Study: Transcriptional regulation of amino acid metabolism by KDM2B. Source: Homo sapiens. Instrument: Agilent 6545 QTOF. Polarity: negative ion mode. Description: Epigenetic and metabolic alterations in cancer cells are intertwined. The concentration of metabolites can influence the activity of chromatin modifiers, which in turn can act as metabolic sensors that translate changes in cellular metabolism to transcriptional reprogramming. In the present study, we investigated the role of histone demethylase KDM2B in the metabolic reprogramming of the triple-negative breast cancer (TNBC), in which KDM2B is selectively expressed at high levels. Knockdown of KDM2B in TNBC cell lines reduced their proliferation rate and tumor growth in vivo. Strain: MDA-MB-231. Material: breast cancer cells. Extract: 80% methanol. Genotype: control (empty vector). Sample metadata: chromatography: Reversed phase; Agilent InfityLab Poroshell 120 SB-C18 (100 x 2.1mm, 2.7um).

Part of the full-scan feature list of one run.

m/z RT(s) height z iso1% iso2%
477.165 195 5.5e4 - - -
306.076 195 7.8e4 1 13 -
198.936 197 1.4e5 - - -
207.930 198 2.0e5 - - -
146.937 198 2.0e5 - - -
216.087 199 3.5e5 1 11 -
251.104 200 1.2e5 - - -
211.072 200 5.4e4 - - -
485.098 201 2.3e5 2 34 -
180.066 201 7.9e4 - - -
202.108 201 7.6e4 - - -
593.133 201 6.9e4 1 23 -
176.036 202 2.3e5 - - -
576.105 202 5.4e4 1 28 -
176.024 203 2.5e5 - - -
222.040 203 1.6e5 1 14 -
295.094 204 2.5e5 1 17 -
215.139 204 1.1e5 - - -
568.918 204 5.7e4 - - -
185.056 204 5.0e4 - - -
231.044 204 2.7e5 1 10 -
309.109 204 2.2e5 1 14 -
316.151 204 8.0e4 - - -
220.028 205 7.8e4 - - -
215.868 205 7.3e4 - - -
477.165 205 6.5e4 1 17 -
225.897 206 8.2e4 - - -
348.087 207 4.3e5 1 12 4
183.027 207 7.2e4 - - -
305.045 207 5.4e4 - - -
205.839 209 1.9e5 - - -
604.907 209 1.6e5 1 28 7
365.066 209 1.6e5 1 14 -
221.851 209 1.5e5 - - -
576.911 209 9.0e4 1 17 -
558.899 209 5.1e4 - - -
162.838 210 1.3e5 - - -
160.841 210 1.3e5 - - -
292.130 211 1.9e5 1 15 -
285.032 211 1.4e5 1 9 31
